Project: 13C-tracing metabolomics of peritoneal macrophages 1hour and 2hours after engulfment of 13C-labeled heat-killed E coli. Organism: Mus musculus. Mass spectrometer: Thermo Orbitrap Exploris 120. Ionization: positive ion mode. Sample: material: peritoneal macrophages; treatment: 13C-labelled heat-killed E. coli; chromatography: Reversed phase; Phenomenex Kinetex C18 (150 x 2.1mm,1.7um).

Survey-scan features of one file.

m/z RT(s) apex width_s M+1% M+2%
242.165 223 6.9e5 1 - -
221.201 223 6.3e5 1 - -
812.544 223 3.5e5 6 - -
306.895 223 3.1e5 1 - -
768.590 223 2.4e5 4 52 -
818.605 223 1.5e5 2 - -
816.589 223 1.2e5 1 - -
836.544 223 1.1e5 3 - -
762.592 223 1.1e5 3 - -
382.927 223 8.8e4 1 - -
805.555 223 8.8e4 3 - -
181.928 223 7.6e4 1 - -
758.570 223 5.1e5 5 - -
187.980 223 3.6e5 1 - -
238.907 223 3.1e5 1 - -
381.329 223 1.7e5 2 - -
233.201 223 1.6e5 1 - -
355.932 223 1.6e5 2 - -
200.972 224 1.1e6 5 - -
94.545 224 9.9e5 1 - -
435.305 224 6.5e5 2 - -
315.929 224 5.3e5 2 - -
352.291 224 4.7e5 5 62 -
383.789 224 4.7e5 2 64 -
101.010 224 4.0e5 1 - -
221.994 224 3.9e5 4 - -
69.994 224 3.4e5 2 - -
92.006 224 3.0e5 1 - -
317.925 224 2.1e5 1 - -
814.688 224 1.9e5 6 45 -
331.916 224 1.9e5 4 - -
320.908 224 1.5e5 1 - -
274.903 224 1.1e5 1 - -
112.517 224 1.2e6 4 - -
95.044 224 1.1e6 2 - -
119.528 224 1.1e6 4 - -
224.989 224 8.7e5 4 - -
94.546 224 7.9e5 2 - -
123.041 224 7.6e5 2 - -
163.965 224 5.0e5 2 - -
134.530 224 5.0e5 1 - -
169.046 224 5.0e5 2 - -
422.735 224 4.5e5 2 - -
472.246 224 4.5e5 3 - -
309.900 224 3.5e5 2 - -
404.743 224 3.2e5 3 - -
215.983 224 3.0e5 4 - -
190.489 224 3.0e5 2 - -
343.924 224 2.9e5 2 - -
421.765 224 2.8e5 3 - -
435.237 224 2.8e5 3 - -
176.952 224 2.8e5 4 - -
102.553 224 2.8e5 2 - -
359.877 224 2.8e5 1 - -
451.726 224 2.4e5 2 - -
128.019 224 2.0e5 2 - -
74.032 224 2.0e5 4 - -
298.966 224 1.9e5 1 - -
113.515 224 1.8e5 2 - -
292.913 224 1.8e5 2 - -
252.973 224 1.7e5 3 - -
191.487 224 1.6e5 1 - -
230.005 224 1.3e5 3 - -
161.970 224 1.1e6 3 - -
181.014 224 1.1e6 3 - -
332.916 224 1.1e6 2 - -
185.997 224 1.1e6 3 - -
174.957 224 9.4e5 4 - -
334.912 224 9.2e5 2 - -
354.932 224 8.7e5 2 - -
291.890 224 8.6e5 2 - -
734.570 224 7.4e5 5 44 -
211.011 224 6.6e5 3 - -
114.558 224 6.4e5 3 - -
190.978 224 5.8e5 2 - -
83.536 224 5.4e5 2 - -
132.032 224 4.8e5 3 - -
412.777 224 4.8e5 2 55 -
142.984 224 4.4e5 2 - -
83.038 224 4.1e5 2 - -
273.917 224 4.1e5 2 - -
284.911 224 3.8e5 3 - -
98.961 224 3.6e5 4 - -
157.988 224 3.4e5 3 - -
145.981 224 3.2e5 3 - -
759.573 224 3.0e5 5 - -
380.251 224 2.9e5 1 - -
324.884 224 2.8e5 1 - -
322.888 224 2.8e5 2 - -
120.536 224 2.8e5 4 - -
794.606 224 2.6e5 5 - -
88.004 224 2.6e5 2 - -
746.606 224 2.6e5 3 - -
79.997 224 2.5e5 3 - -
789.548 224 2.5e5 3 - -
210.013 224 2.4e5 3 - -
436.303 224 2.2e5 1 - -
336.908 224 2.2e5 2 - -
124.964 224 2.1e5 2 - -
311.896 224 2.1e5 2 - -
169.984 224 2.1e5 3 - -
492.759 224 2.1e5 3 - -
178.949 224 2.0e5 3 - -
447.743 224 1.9e5 2 - -
74.531 224 1.8e5 3 - -
202.996 224 1.7e5 2 - -
134.032 224 1.7e5 2 - -
423.733 224 1.6e5 2 - -
119.957 224 1.6e5 8 - -
426.756 224 1.4e5 2 - -
185.983 224 1.0e6 2 - -
401.761 224 9.4e5 3 57 -
78.999 224 7.0e5 2 - -
371.264 224 6.3e5 3 36 -
293.885 224 6.3e5 2 - -
121.023 224 5.3e5 2 - -
102.509 224 4.6e5 2 - -
182.022 224 4.3e5 2 - -
391.778 224 4.2e5 2 52 -
421.278 224 3.6e5 3 56 -
160.984 224 3.6e5 5 - -
152.047 224 3.5e5 3 - -
326.937 224 2.6e5 3 - -
446.735 224 2.5e5 2 - -
133.030 224 2.5e5 3 - -
398.842 224 2.4e5 3 - -
257.939 224 2.3e5 1 - -
175.480 224 2.3e5 5 - -
290.157 224 2.3e5 3 - -
144.989 224 2.1e5 4 - -
314.943 224 2.0e5 1 - -
176.954 224 1.9e5 9 - -
463.260 224 1.6e5 2 - -
286.906 224 1.4e5 2 - -
103.087 224 1.3e5 4 - -
100.011 225 8.7e5 3 - -
108.518 225 7.7e5 3 - -
101.012 225 7.2e5 3 - -
187.981 225 6.5e5 2 - -
91.006 225 6.1e5 3 - -
120.526 225 5.0e5 4 - -
133.032 225 4.3e5 4 - -
208.015 225 4.0e5 3 - -
92.005 225 3.7e5 4 - -
93.503 225 3.6e5 4 - -
101.010 225 3.4e5 3 - -
114.518 225 3.4e5 3 - -
130.035 225 3.1e5 2 - -
399.266 225 2.8e5 3 - -
435.807 225 2.7e5 3 - -
472.748 225 2.4e5 3 - -
309.895 225 2.3e5 3 - -
103.032 225 2.2e5 2 - -
177.981 225 2.1e5 4 - -
147.952 225 1.9e5 2 - -
345.920 225 1.3e5 2 - -
116.972 225 1.1e5 2 - -
330.916 225 1.0e6 2 - -
92.504 225 1.0e6 4 - -
420.764 225 7.9e5 4 - -
184.485 225 7.5e5 3 - -
69.994 225 6.3e5 3 - -
140.962 225 6.0e5 3 - -
110.542 225 5.2e5 3 - -
70.013 225 5.0e5 2 - -
123.049 225 4.9e5 3 - -
434.735 225 4.8e5 3 - -
92.006 225 4.8e5 2 - -
332.911 225 4.3e5 2 - -
291.885 225 4.2e5 2 - -
133.975 225 3.7e5 4 - -
131.035 225 3.6e5 1 - -
79.018 225 3.5e5 4 - -
311.162 225 3.3e5 2 - -
307.900 225 3.3e5 4 - -
181.996 225 3.2e5 1 - -
70.991 225 3.1e5 4 - -
163.491 225 3.1e5 3 - -
142.987 225 3.1e5 4 - -
424.777 225 2.9e5 2 - -
176.492 225 2.8e5 2 - -
406.748 225 2.4e5 4 - -
286.892 225 2.3e5 2 - -
179.991 225 2.0e5 3 - -
282.652 225 1.7e5 3 - -
430.213 225 1.6e5 2 - -
187.994 225 1.5e5 2 - -
422.275 225 1.5e5 2 - -
128.118 225 9.8e5 1 - -
271.917 225 7.0e5 2 - -
143.997 225 6.5e5 3 - -
153.993 225 6.0e5 3 - -
407.756 225 5.4e5 2 53 -
432.764 225 4.9e5 3 68 -
154.486 225 3.8e5 2 - -
320.887 225 3.6e5 2 - -
413.749 225 2.5e5 4 - -
261.465 225 2.4e5 4 - -
426.251 225 2.4e5 1 - -
100.957 225 2.3e5 3 - -
208.039 225 2.2e5 2 - -
153.045 225 2.2e5 2 - -
407.346 225 2.1e5 2 - -
395.757 225 2.1e5 2 - -
92.522 225 2.1e5 3 - -
213.010 225 1.9e5 3 - -
271.895 225 1.9e5 3 - -
419.756 225 1.6e5 3 - -
425.749 225 1.4e5 2 - -
104.031 225 4.9e5 3 - -
175.492 225 4.1e5 4 - -
163.984 225 3.5e5 1 - -
508.376 225 3.4e5 5 - -
281.651 225 3.3e5 4 - -
82.022 225 3.1e5 2 - -
155.975 225 2.9e5 2 - -
150.996 225 2.3e5 5 - -
281.663 225 2.1e5 2 - -
320.168 225 2.1e5 4 - -
813.547 225 2.1e5 7 - -
411.740 225 1.8e5 3 - -
332.177 225 1.3e5 3 - -
178.991 226 1.0e6 5 - -
108.023 226 8.8e5 4 - -
109.524 226 7.6e5 9 - -
131.023 226 5.8e5 2 - -
131.022 226 5.4e5 2 - -
305.900 226 5.2e5 4 - -
149.988 226 5.1e5 1 - -
91.028 226 5.1e5 2 - -
403.743 226 5.1e5 3 43 -
224.012 226 4.9e5 5 - -
421.265 226 4.7e5 3 - -
119.514 226 4.4e5 2 - -
415.261 226 4.0e5 2 46 -
196.994 226 3.9e5 3 - -
482.361 226 3.7e5 4 - -
203.022 226 3.4e5 3 - -
129.536 226 3.3e5 3 - -
139.018 226 3.2e5 3 - -
445.735 226 3.2e5 2 57 -
398.340 226 3.2e5 3 - -
313.929 226 2.9e5 2 - -
137.987 226 2.9e5 10 - -
249.957 226 2.7e5 3 - -
379.251 226 2.7e5 2 - -
129.524 226 2.7e5 2 - -
442.248 226 2.6e5 4 - -
312.943 226 2.6e5 3 - -
443.249 226 2.5e5 3 - -
312.160 226 2.4e5 2 - -
153.959 226 2.3e5 4 - -
289.157 226 2.3e5 3 - -
450.228 226 2.2e5 1 - -
326.920 226 2.1e5 4 - -
398.767 226 2.0e5 2 - -
455.249 226 1.9e5 4 - -
247.468 226 1.9e5 3 - -
137.964 226 1.8e5 3 - -
186.987 226 1.8e5 4 - -
237.020 226 1.7e5 3 - -
360.125 226 1.5e5 2 - -
138.995 226 1.0e6 6 - -
139.963 226 7.4e5 10 - -
196.017 226 7.3e5 9 - -
105.016 226 6.3e5 3 - -
471.246 226 6.0e5 2 50 -
131.035 226 5.9e5 4 - -
125.964 226 5.0e5 3 - -
434.306 226 4.7e5 3 69 -
197.037 226 2.6e5 12 - -
97.969 226 2.5e5 8 - -
344.289 226 2.4e5 4 - -
191.001 226 2.3e5 5 - -
172.991 226 2.1e5 3 - -
96.961 226 1.8e5 7 - -
310.162 226 9.0e5 3 36 -
183.986 226 7.4e5 8 - -
119.029 226 5.9e5 1 - -
112.528 226 5.0e5 10 - -
181.996 226 4.8e5 1 - -
168.999 226 3.7e5 2 - -
788.545 226 3.7e5 6 - -
330.675 226 3.6e5 2 - -
102.533 226 3.2e5 4 - -
118.017 226 3.0e5 3 - -
154.475 226 2.8e5 6 - -
96.515 226 2.6e5 2 - -
331.676 226 2.5e5 3 - -
127.972 226 2.3e5 2 - -
181.978 226 1.6e5 2 - -
457.230 226 1.5e5 2 - -
173.958 226 1.3e5 2 - -
90.007 227 9.6e5 23 - -
149.988 227 7.0e5 3 - -
433.735 227 6.7e5 2 58 -
142.967 227 4.2e5 3 - -
119.514 227 4.0e5 6 - -
206.020 227 3.1e5 4 - -
161.494 227 2.6e5 2 - -
193.006 227 2.6e5 3 - -
446.743 227 2.2e5 2 - -
105.520 227 1.9e5 3 - -
84.081 227 8.5e5 11 - -
125.530 227 6.5e5 2 - -
155.991 227 6.1e5 11 - -
421.735 227 4.4e5 3 46 -
142.959 227 3.0e5 9 - -
193.504 227 2.9e5 3 - -
157.974 227 2.6e5 3 - -
107.518 227 2.6e5 7 - -
122.964 227 2.3e5 5 - -
92.006 227 1.8e5 3 - -
627.535 227 1.6e5 2 - -
214.004 227 1.4e5 2 - -
88.004 227 1.1e5 2 - -
137.038 227 5.8e5 2 - -
142.962 227 4.4e5 9 - -
200.000 227 3.5e5 5 - -
119.515 227 3.1e5 4 - -
183.982 227 2.9e5 4 - -
146.961 227 2.2e5 2 - -
174.953 227 9.6e5 9 - -
170.961 227 2.4e5 4 - -
161.995 227 1.5e5 4 - -
100.076 227 1.5e5 3 - -
181.996 228 3.5e5 3 - -
117.026 228 2.2e5 5 - -
67.996 228 1.4e5 3 - -
172.006 228 3.5e5 6 - -
117.025 228 2.9e5 3 - -
72.937 228 1.5e5 2 - -
346.009 228 8.8e5 3 - -
143.959 228 6.1e5 3 - -
318.887 228 5.2e5 21 - -
131.930 228 3.9e5 6 - -
481.982 228 3.1e5 4 - -
215.980 228 1.3e5 4 - -
122.097 228 1.3e5 2 - -
96.515 228 4.1e5 4 - -
111.985 228 2.6e5 11 - -
96.011 228 2.2e5 4 - -
154.987 228 1.7e5 2 - -
133.927 228 1.4e5 3 - -
213.983 229 3.5e5 9 - -
283.910 229 3.5e5 4 - -
105.520 229 1.9e5 6 - -
286.906 229 1.3e5 2 - -
259.894 229 4.1e5 4 - -
201.976 229 3.7e5 2 - -
199.975 229 3.0e5 2 - -
119.536 229 6.9e5 25 - -
90.005 229 5.6e5 8 - -
252.973 229 2.2e5 5 - -
155.987 229 2.0e5 10 - -
155.975 229 1.8e5 5 - -
203.971 229 1.6e5 1 - -
149.956 229 1.2e5 3 - -
241.884 230 7.7e5 5 - -
154.993 230 4.1e5 1 - -
280.915 230 3.0e5 3 - -
168.484 230 2.6e5 7 - -
250.973 230 1.5e5 2 - -
761.845 230 1.6e5 3 - -
303.884 230 2.1e5 5 - -
98.016 230 2.8e5 5 - -
343.212 230 1.4e5 3 - -
99.011 231 7.1e5 6 - -
139.041 231 2.4e5 9 - -
326.920 231 1.5e5 6 - -
127.972 231 1.3e5 9 - -
150.014 231 9.6e4 1 - -
91.008 231 2.5e5 2 - -
176.013 231 2.1e5 8 - -
247.943 231 1.6e5 15 - -
92.006 231 1.6e5 4 - -
200.996 232 5.8e5 16 - -
119.029 232 3.5e5 4 - -
89.011 232 3.0e5 9 - -
285.894 232 2.3e5 5 - -
139.018 232 1.5e5 4 - -
173.959 232 1.3e5 7 - -
158.003 232 1.1e6 16 - -
295.871 232 1.3e5 5 - -
213.946 232 1.2e5 6 - -
83.038 232 1.2e5 4 - -
112.967 232 1.1e5 6 - -
131.035 232 3.4e5 2 - -
277.860 233 1.9e5 9 - -
91.009 233 1.7e5 3 - -
132.975 233 1.1e5 3 - -
312.943 233 8.8e4 2 - -
166.954 233 1.2e5 5 - -
185.983 233 1.0e5 5 - -
369.352 233 1.2e5 6 - -
246.862 233 8.6e4 3 - -
181.996 234 2.6e5 3 - -
154.979 234 1.0e5 8 - -
193.999 234 8.8e4 2 - -
199.029 234 2.0e5 12 - -
